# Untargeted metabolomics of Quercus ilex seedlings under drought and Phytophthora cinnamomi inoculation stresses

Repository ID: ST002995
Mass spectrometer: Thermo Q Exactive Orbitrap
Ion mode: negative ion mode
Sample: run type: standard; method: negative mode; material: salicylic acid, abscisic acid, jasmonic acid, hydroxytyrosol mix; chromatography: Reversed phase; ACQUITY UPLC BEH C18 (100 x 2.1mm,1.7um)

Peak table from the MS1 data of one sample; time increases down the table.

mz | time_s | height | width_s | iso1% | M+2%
256.9305 | 485 | 8.4e4 | 15 | - | -
340.8630 | 485 | 8.3e4 | 10 | - | -
247.8576 | 485 | 8.2e4 | 15 | - | -
182.9213 | 486 | 1.0e5 | 31 | - | -
326.8566 | 486 | 8.2e4 | 6 | - | -
113.0005 | 487 | 1.6e5 | 16 | - | -
532.8421 | 487 | 9.9e4 | 53 | - | -
223.9509 | 487 | 9.8e4 | 12 | - | -
291.8745 | 487 | 8.8e4 | 10 | - | -
325.9063 | 487 | 8.9e4 | 5 | - | -
446.8547 | 488 | 1.0e5 | 41 | - | -
184.9568 | 488 | 9.1e4 | 38 | - | -
445.8541 | 490 | 1.1e5 | 27 | - | -
610.8266 | 490 | 9.4e4 | 3 | - | -
172.9411 | 490 | 9.2e4 | 9 | - | -
112.9598 | 491 | 2.0e5 | 16 | - | -
127.0148 | 491 | 1.0e5 | 10 | - | -
226.0647 | 491 | 2.1e5 | 222 | - | -
89.0243 | 492 | 9.9e5 | 61 | - | -
377.1814 | 492 | 1.7e5 | 111 | - | -
271.9290 | 492 | 1.1e5 | 11 | - | -
712.8381 | 492 | 8.3e4 | 19 | - | -
112.4181 | 493 | 5.1e5 | 5 | - | -
331.1548 | 493 | 2.2e5 | 3 | - | -
113.1226 | 493 | 1.1e5 | 18 | - | -
112.9543 | 493 | 1.0e5 | 31 | - | -
223.0975 | 493 | 8.3e4 | 5 | - | -
102.9567 | 494 | 1.2e6 | 94 | - | -
173.1182 | 494 | 4.9e5 | 4 | - | -
113.5548 | 494 | 3.8e5 | 9 | - | -
431.2285 | 494 | 1.7e5 | 5 | - | -
113.0116 | 495 | 1.5e5 | 17 | - | -
112.9400 | 495 | 9.6e4 | 33 | - | -
110.9851 | 495 | 8.8e4 | 9 | - | -
200.8902 | 495 | 9.6e4 | 10 | - | -
310.8797 | 495 | 8.3e4 | 8 | - | -
113.9849 | 496 | 1.4e5 | 9 | - | -
149.0453 | 496 | 1.4e5 | 84 | - | -
159.9819 | 496 | 8.1e4 | 15 | - | -
174.9637 | 497 | 9.9e4 | 62 | - | -
792.8588 | 497 | 9.5e4 | 16 | - | -
268.8775 | 497 | 8.7e4 | 14 | - | -
246.8944 | 498 | 1.1e5 | 3 | - | -
110.9850 | 498 | 1.0e5 | 15 | - | -
424.9114 | 498 | 8.8e4 | 40 | - | -
148.9388 | 499 | 9.5e4 | 10 | - | -
131.9442 | 499 | 1.1e6 | 129 | - | -
113.5566 | 499 | 7.0e5 | 6 | - | -
112.4186 | 499 | 7.0e5 | 12 | - | -
113.0115 | 499 | 1.9e5 | 45 | - | -
433.2078 | 499 | 1.0e5 | 11 | - | -
514.8416 | 499 | 9.5e4 | 24 | - | -
230.9345 | 499 | 9.1e4 | 10 | - | -
111.9977 | 500 | 1.3e5 | 26 | - | -
378.8672 | 500 | 1.1e5 | 40 | - | -
133.0503 | 500 | 9.9e4 | 20 | - | -
443.8652 | 500 | 8.3e4 | 7 | - | -
136.8923 | 501 | 8.5e4 | 43 | - | -
229.1443 | 502 | 5.1e5 | 3 | - | -
616.8448 | 502 | 1.0e5 | 19 | - | -
501.8622 | 502 | 9.5e4 | 8 | - | -
112.9466 | 503 | 2.9e5 | 21 | - | -
314.8736 | 503 | 1.7e5 | 100 | - | -
113.9851 | 503 | 1.6e5 | 10 | - | -
96.9727 | 503 | 1.5e5 | 6 | - | -
466.8737 | 503 | 1.0e5 | 11 | - | -
270.8619 | 503 | 9.4e4 | 15 | - | -
207.1389 | 504 | 1.1e6 | 4 | - | -
363.9422 | 504 | 1.1e5 | 24 | - | -
127.0033 | 504 | 9.1e4 | 16 | - | -
113.5597 | 504 | 8.5e4 | 6 | - | -
171.0661 | 504 | 8.5e4 | 8 | - | -
118.9325 | 504 | 3.0e5 | 389 | - | -
318.8901 | 504 | 1.0e5 | 16 | - | -
159.9469 | 504 | 9.8e4 | 22 | - | -
548.8577 | 504 | 9.0e4 | 33 | - | -
340.8628 | 504 | 8.3e4 | 6 | - | -
99.9256 | 505 | 8.6e5 | 31 | - | -
241.1078 | 505 | 2.1e5 | 8 | - | -
239.0596 | 505 | 8.9e4 | 15 | - | -
112.4195 | 506 | 7.1e5 | 7 | - | -
146.0246 | 506 | 2.1e5 | 36 | - | -
256.8461 | 506 | 1.5e5 | 56 | - | -
112.4052 | 506 | 1.4e5 | 6 | - | -
131.0710 | 506 | 1.0e5 | 29 | - | -
189.0404 | 506 | 8.1e4 | 7 | - | -
104.9288 | 507 | 1.2e5 | 16 | - | -
478.8474 | 507 | 1.0e5 | 20 | - | -
118.9266 | 508 | 7.2e5 | 37 | - | -
113.0041 | 508 | 1.4e5 | 19 | - | -
278.9373 | 508 | 1.0e5 | 53 | - | -
515.8962 | 508 | 1.0e5 | 11 | - | -
115.0034 | 508 | 8.5e4 | 5 | - | -
656.8343 | 508 | 8.5e4 | 17 | - | -
565.1739 | 508 | 8.4e4 | 5 | - | -
712.8379 | 508 | 8.1e4 | 10 | - | -
112.4182 | 508 | 7.7e5 | 5 | - | -
248.9736 | 508 | 2.3e5 | 34 | - | -
227.1287 | 508 | 2.3e5 | 4 | - | -
479.2285 | 508 | 1.6e5 | 6 | - | -
158.9284 | 508 | 1.6e5 | 80 | - | -
406.8799 | 508 | 1.1e5 | 21 | - | -
610.8277 | 508 | 1.1e5 | 20 | - | -
116.9326 | 509 | 1.8e5 | 6 | - | -
472.8300 | 509 | 9.0e4 | 23 | - | -
239.1288 | 510 | 1.1e6 | 4 | - | -
293.0490 | 510 | 4.8e5 | 263 | - | -
113.5708 | 510 | 1.9e5 | 89 | - | -
100.9371 | 510 | 1.8e5 | 15 | - | -
195.1388 | 510 | 1.6e5 | 3 | - | -
113.9852 | 510 | 1.1e5 | 8 | - | -
338.8928 | 510 | 1.1e5 | 8 | - | -
312.9353 | 510 | 8.6e4 | 30 | - | -
101.9412 | 510 | 8.6e4 | 10 | - | -
112.9542 | 510 | 8.4e4 | 10 | - | -
340.8630 | 510 | 8.1e4 | 10 | - | -
96.9727 | 511 | 1.5e5 | 12 | - | -
792.8600 | 511 | 1.0e5 | 9 | - | -
309.1705 | 512 | 1.6e5 | 4 | - | -
164.9985 | 512 | 8.8e4 | 13 | - | -
246.8863 | 512 | 3.7e5 | 199 | - | -
113.1526 | 512 | 1.8e5 | 13 | - | -
118.0297 | 512 | 1.4e5 | 40 | - | -
113.0032 | 512 | 1.2e5 | 17 | - | -
458.8374 | 512 | 1.1e5 | 50 | - | -
112.9684 | 512 | 1.1e5 | 6 | - | -
448.8599 | 512 | 8.5e4 | 10 | - | -
184.9158 | 513 | 1.2e6 | 225 | - | -
100.9368 | 513 | 1.7e5 | 6 | - | -
193.0602 | 513 | 1.6e5 | 111 | - | -
302.8988 | 513 | 8.2e4 | 25 | - | -
135.0298 | 514 | 1.4e5 | 121 | - | -
91.4599 | 514 | 1.2e5 | 5 | - | -
92.0070 | 514 | 1.1e5 | 15 | - | -
526.8251 | 514 | 1.0e5 | 50 | - | -
600.8301 | 514 | 9.0e4 | 14 | - | -
264.8819 | 515 | 1.5e5 | 132 | - | -
122.0244 | 515 | 1.1e5 | 19 | - | -
205.0338 | 515 | 1.1e5 | 47 | - | -
325.9062 | 515 | 9.7e4 | 15 | - | -
110.9849 | 516 | 1.2e5 | 14 | - | -
113.0134 | 516 | 1.2e5 | 4 | - | -
275.9546 | 516 | 1.1e5 | 83 | - | -
566.9029 | 516 | 8.1e4 | 11 | - | -
542.8398 | 516 | 8.1e4 | 16 | - | -
180.0594 | 517 | 2.3e5 | 48 | - | -
112.9591 | 517 | 1.7e5 | 6 | - | -
300.8514 | 517 | 8.2e4 | 10 | - | -
113.5589 | 517 | 1.9e5 | 6 | - | -
283.1032 | 517 | 1.6e5 | 51 | - | -
230.9346 | 517 | 9.9e4 | 9 | - | -
514.8420 | 517 | 8.2e4 | 8 | - | -
248.9467 | 518 | 2.1e5 | 12 | - | -
148.9497 | 518 | 1.2e5 | 61 | - | -
318.8901 | 518 | 1.1e5 | 11 | - | -
167.9970 | 518 | 8.3e4 | 3 | - | -
236.1052 | 519 | 7.6e5 | 3 | - | -
113.5571 | 519 | 7.6e5 | 4 | - | -
429.1504 | 519 | 7.1e5 | 3 | - | -
221.1544 | 519 | 5.8e5 | 3 | - | -
413.1341 | 519 | 2.9e5 | 3 | - | -
497.1383 | 519 | 2.4e5 | 3 | - | -
223.0457 | 520 | 1.0e5 | 7 | - | -
255.1059 | 521 | 1.0e6 | 5 | - | -
112.4193 | 521 | 7.6e5 | 19 | - | -
113.0242 | 521 | 7.0e5 | 25 | - | -
105.0192 | 521 | 1.1e5 | 24 | - | -
285.8777 | 521 | 9.7e4 | 10 | - | -
449.2177 | 521 | 9.4e4 | 3 | - | -
174.9479 | 521 | 1.3e5 | 133 | - | -
113.0023 | 521 | 9.8e4 | 8 | - | -
85.0294 | 521 | 9.5e4 | 40 | - | -
176.9090 | 521 | 8.6e4 | 19 | - | -
113.5554 | 522 | 7.2e5 | 6 | - | -
112.9595 | 522 | 1.7e5 | 11 | - | -
113.1225 | 522 | 1.3e5 | 21 | - | -
112.8496 | 522 | 1.1e5 | 48 | - | -
246.9600 | 522 | 1.1e5 | 26 | - | -
110.9851 | 522 | 8.5e4 | 6 | - | -
336.8556 | 523 | 2.1e5 | 104 | - | -
250.9028 | 523 | 1.4e5 | 131 | - | -
96.9718 | 524 | 2.0e5 | 15 | - | -
241.9136 | 525 | 1.4e5 | 103 | - | -
380.9226 | 525 | 9.4e4 | 7 | - | -
268.8775 | 525 | 8.3e4 | 7 | - | -
519.1486 | 525 | 8.3e4 | 19 | - | -
112.4183 | 525 | 8.1e5 | 5 | - | -
224.0926 | 525 | 2.4e5 | 3 | - | -
116.9241 | 525 | 1.5e5 | 22 | - | -
110.9849 | 525 | 1.2e5 | 7 | - | -
104.9289 | 525 | 1.0e5 | 16 | - | -
133.0503 | 525 | 8.9e4 | 12 | - | -
374.8553 | 525 | 8.2e4 | 5 | - | -
268.8682 | 527 | 2.2e5 | 143 | - | -
396.8775 | 527 | 1.0e5 | 18 | - | -
312.9352 | 527 | 1.0e5 | 18 | - | -
236.9294 | 527 | 8.5e4 | 6 | - | -
165.0555 | 527 | 8.4e4 | 34 | - | -
417.2279 | 529 | 3.2e5 | 6 | - | -
402.8567 | 529 | 1.6e5 | 76 | - | -
112.4155 | 529 | 1.2e5 | 23 | - | -
470.8821 | 529 | 1.1e5 | 15 | - | -
157.0120 | 529 | 9.7e4 | 10 | - | -
314.9238 | 529 | 8.7e4 | 11 | - | -
159.9819 | 529 | 8.3e4 | 5 | - | -
243.1600 | 529 | 5.1e5 | 3 | - | -
187.1339 | 529 | 3.6e5 | 3 | - | -
399.8485 | 529 | 8.3e4 | 4 | - | -
684.8318 | 529 | 8.2e4 | 6 | - | -
308.0749 | 530 | 4.3e5 | 3 | - | -
96.9728 | 530 | 1.2e5 | 10 | - | -
110.9852 | 530 | 1.1e5 | 10 | - | -
433.8743 | 530 | 1.1e5 | 9 | - | -
148.9389 | 530 | 9.0e4 | 8 | - | -
215.9215 | 531 | 2.7e5 | 119 | - | -
271.0973 | 531 | 2.7e5 | 3 | - | -
210.8838 | 531 | 1.2e5 | 57 | - | -
133.0181 | 531 | 8.9e4 | 10 | - | -
111.9976 | 532 | 1.2e5 | 43 | - | -
230.0289 | 532 | 9.5e4 | 7 | - | -
338.8928 | 533 | 1.2e5 | 6 | - | -
327.0308 | 533 | 1.2e5 | 44 | - | -
250.8937 | 533 | 9.8e4 | 21 | - | -
458.8375 | 533 | 8.2e4 | 9 | - | -
248.9728 | 533 | 2.7e5 | 11 | - | -
227.1651 | 533 | 1.3e5 | 3 | - | -
136.8919 | 533 | 8.8e4 | 62 | - | -
164.9985 | 533 | 8.6e4 | 6 | - | -
136.8944 | 533 | 8.4e4 | 11 | - | -
227.9666 | 534 | 1.5e5 | 32 | - | -
492.8987 | 534 | 1.2e5 | 20 | - | -
519.1487 | 534 | 8.4e4 | 9 | - | -
433.2078 | 534 | 8.2e4 | 44 | - | -
200.8901 | 534 | 8.2e4 | 6 | - | -
417.2280 | 535 | 1.2e6 | 5 | 25 | -
485.2155 | 535 | 2.3e5 | 4 | - | -
113.5594 | 535 | 1.5e5 | 10 | - | -
200.8588 | 535 | 8.7e4 | 6 | - | -
268.8774 | 535 | 8.2e4 | 13 | - | -
113.5539 | 536 | 3.4e5 | 8 | - | -
412.9660 | 536 | 1.3e5 | 4 | - | -
235.1703 | 536 | 1.2e5 | 3 | - | -
275.0384 | 536 | 1.0e5 | 6 | - | -
246.9600 | 536 | 1.0e5 | 11 | - | -
159.9820 | 536 | 9.7e4 | 6 | - | -
132.9816 | 536 | 8.9e4 | 18 | - | -
234.9115 | 536 | 8.3e4 | 17 | - | -
101.9412 | 537 | 9.1e4 | 10 | - | -
526.8485 | 537 | 8.3e4 | 21 | - | -
112.4186 | 537 | 8.1e5 | 14 | - | -
248.5814 | 537 | 4.6e5 | 83 | 17 | -
170.0175 | 537 | 9.0e4 | 14 | - | -
354.8515 | 538 | 1.9e5 | 89 | - | -
104.9288 | 538 | 9.0e4 | 9 | - | -
118.0297 | 538 | 9.0e4 | 16 | - | -
468.8966 | 538 | 8.4e4 | 4 | - | -
426.9675 | 539 | 3.0e5 | 3 | - | -
248.9734 | 539 | 2.3e5 | 8 | - | -
285.1259 | 539 | 1.8e5 | 4 | - | -
100.9367 | 539 | 1.7e5 | 8 | - | -
364.9376 | 539 | 9.7e4 | 13 | - | -
752.8197 | 539 | 9.5e4 | 3 | - | -
247.1090 | 539 | 8.8e4 | 5 | - | -
128.9595 | 541 | 1.5e5 | 83 | - | -
446.8547 | 541 | 1.1e5 | 50 | - | -
176.9090 | 541 | 8.7e4 | 12 | - | -
113.0242 | 542 | 6.7e5 | 39 | - | -
393.8936 | 542 | 9.5e4 | 34 | - | -
111.0202 | 542 | 8.4e4 | 6 | - | -
394.8436 | 542 | 1.3e5 | 37 | - | -
376.9035 | 542 | 1.1e5 | 38 | - | -
113.1532 | 543 | 1.7e5 | 6 | - | -
136.9829 | 543 | 1.0e5 | 9 | - | -
368.9762 | 544 | 5.9e5 | 3 | - | -
115.0397 | 544 | 9.2e4 | 22 | - | -
314.8822 | 544 | 9.0e4 | 10 | - | -
401.9253 | 544 | 8.6e4 | 25 | - | -
112.4188 | 545 | 9.8e5 | 7 | - | -
223.0457 | 545 | 9.5e4 | 12 | - | -
248.9467 | 546 | 2.5e5 | 6 | - | -
112.4053 | 546 | 1.3e5 | 17 | - | -
470.8823 | 546 | 1.2e5 | 6 | - | -
205.0337 | 546 | 1.1e5 | 12 | - | -
182.9213 | 546 | 8.9e4 | 27 | - | -
110.9845 | 546 | 8.8e4 | 15 | - | -
113.5550 | 546 | 8.6e5 | 5 | - | -
118.9266 | 546 | 6.1e5 | 14 | - | -
145.0505 | 546 | 1.2e5 | 53 | - | -
148.9497 | 546 | 1.2e5 | 97 | - | -
250.8936 | 546 | 9.6e4 | 16 | - | -
230.9345 | 546 | 9.5e4 | 22 | - | -
370.8862 | 546 | 9.0e4 | 9 | - | -
260.9018 | 547 | 2.0e5 | 113 | - | -
113.9847 | 547 | 1.4e5 | 8 | - | -
318.8901 | 547 | 1.1e5 | 15 | - | -
166.9241 | 548 | 2.1e5 | 58 | - | -
275.9546 | 548 | 1.1e5 | 15 | - | -
92.0070 | 549 | 9.5e4 | 14 | - | -
425.9096 | 550 | 1.8e5 | 113 | - | -
116.9331 | 550 | 1.6e5 | 10 | - | -
285.8776 | 550 | 9.7e4 | 26 | - | -
263.1288 | 550 | 9.4e4 | 4 | - | -
102.9486 | 550 | 8.8e4 | 44 | - | -
458.8620 | 550 | 1.3e5 | 163 | - | -
448.8598 | 550 | 1.1e5 | 32 | - | -
546.8344 | 550 | 8.2e4 | 12 | - | -
112.4179 | 551 | 7.4e5 | 5 | - | -
305.0489 | 551 | 2.3e5 | 32 | - | -
222.9501 | 551 | 1.2e5 | 9 | - | -
104.9288 | 551 | 1.1e5 | 11 | - | -
444.8930 | 551 | 8.4e4 | 7 | - | -
338.8929 | 552 | 1.1e5 | 17 | - | -
251.0770 | 552 | 9.9e4 | 10 | - | -
284.8776 | 553 | 3.2e5 | 155 | - | -
337.1089 | 553 | 2.4e5 | 6 | - | -
283.1032 | 553 | 1.2e5 | 34 | - | -
233.9305 | 553 | 1.1e5 | 18 | - | -
467.8355 | 553 | 8.1e4 | 12 | - | -
266.1031 | 554 | 3.6e5 | 3 | - | -
246.9599 | 554 | 1.0e5 | 20 | - | -
526.8480 | 554 | 8.3e4 | 6 | - | -
248.9467 | 554 | 2.4e5 | 21 | - | -
274.8856 | 554 | 2.3e5 | 134 | - | -
185.9160 | 554 | 1.6e5 | 235 | - | -
174.9480 | 554 | 1.5e5 | 15 | - | -
118.0297 | 554 | 1.2e5 | 19 | - | -
371.1345 | 554 | 1.1e5 | 59 | - | -
168.9208 | 554 | 1.1e5 | 24 | - | -
230.9345 | 554 | 1.1e5 | 10 | - | -
164.9444 | 554 | 8.8e4 | 15 | - | -
370.8861 | 554 | 8.2e4 | 10 | - | -
232.9147 | 555 | 2.5e5 | 106 | - | -
239.0672 | 556 | 3.8e5 | 3 | - | -
113.0067 | 556 | 1.1e5 | 7 | - | -
112.9540 | 556 | 8.7e4 | 24 | - | -
263.1287 | 556 | 8.6e4 | 6 | - | -
113.5561 | 557 | 9.6e5 | 18 | - | -
112.4190 | 557 | 9.5e5 | 26 | - | -
236.9082 | 557 | 1.5e5 | 53 | - | -
110.9851 | 557 | 9.9e4 | 11 | - | -
302.8989 | 557 | 8.2e4 | 10 | - | -
233.1545 | 558 | 1.1e6 | 3 | 18 | -
112.4175 | 558 | 5.8e5 | 8 | - | -
91.4604 | 559 | 1.6e5 | 18 | - | -
311.2226 | 559 | 1.0e5 | 12 | - | -
157.0119 | 559 | 8.1e4 | 11 | - | -
96.9722 | 559 | 1.9e5 | 28 | - | -
112.8496 | 559 | 1.4e5 | 15 | - | -
600.8536 | 559 | 1.1e5 | 40 | - | -
278.9373 | 559 | 9.7e4 | 28 | - | -
264.9244 | 560 | 1.6e5 | 94 | - | -
396.8665 | 560 | 1.3e5 | 80 | - | -
468.8965 | 560 | 1.0e5 | 15 | - | -
113.0158 | 560 | 8.5e4 | 9 | - | -
112.9455 | 561 | 3.3e5 | 6 | - | -
396.8774 | 561 | 1.0e5 | 19 | - | -
252.9033 | 562 | 5.0e5 | 224 | - | -
112.9466 | 562 | 2.7e5 | 19 | - | -
472.8303 | 562 | 1.3e5 | 56 | - | -
177.0556 | 562 | 1.0e5 | 45 | - | -
378.8669 | 562 | 8.8e4 | 19 | - | -
387.2862 | 563 | 6.7e5 | 3 | - | -
255.0879 | 563 | 2.9e5 | 15 | - | -
100.9376 | 563 | 1.7e5 | 11 | - | -
100.9305 | 563 | 1.7e5 | 24 | - | -
205.0336 | 563 | 1.2e5 | 19 | - | -
115.9569 | 563 | 1.1e5 | 7 | - | -
247.1105 | 563 | 1.0e5 | 31 | - | -
337.1184 | 563 | 2.5e5 | 4 | - | -
112.4053 | 563 | 1.6e5 | 15 | - | -
275.0384 | 563 | 1.3e5 | 35 | - | -
136.8628 | 563 | 1.1e5 | 10 | - | -
249.1529 | 563 | 1.0e5 | 10 | - | -
240.9338 | 564 | 8.7e4 | 19 | - | -
104.9538 | 565 | 5.0e5 | 271 | - | -
572.8511 | 565 | 1.0e5 | 21 | - | -
882.7773 | 565 | 8.9e4 | 7 | - | -
259.9334 | 565 | 8.1e4 | 8 | - | -
267.9187 | 566 | 3.1e5 | 103 | - | -
387.1142 | 566 | 1.6e5 | 277 | - | -
199.9316 | 566 | 1.3e5 | 80 | - | -
96.9725 | 566 | 1.1e5 | 10 | - | -
249.0776 | 567 | 1.7e5 | 51 | - | -
112.9585 | 567 | 1.4e5 | 15 | - | -
187.0975 | 567 | 1.2e5 | 37 | - | -
233.9306 | 567 | 9.4e4 | 14 | - | -
112.9954 | 568 | 2.7e5 | 13 | - | -
634.8898 | 568 | 8.6e4 | 15 | - | -
113.5709 | 569 | 1.8e5 | 43 | - | -
112.4043 | 569 | 1.8e5 | 103 | - | -
234.9115 | 569 | 9.4e4 | 25 | - | -
367.1912 | 570 | 7.0e5 | 3 | - | -
277.1443 | 570 | 5.7e5 | 3 | - | -
543.2961 | 570 | 2.9e5 | 3 | - | -
244.8972 | 570 | 2.2e5 | 58 | - | -
322.8867 | 570 | 1.5e5 | 151 | - | -
536.8837 | 570 | 1.1e5 | 15 | - | -
327.0307 | 570 | 1.0e5 | 14 | - | -
133.0504 | 570 | 9.8e4 | 9 | - | -
458.8375 | 570 | 9.5e4 | 32 | - | -
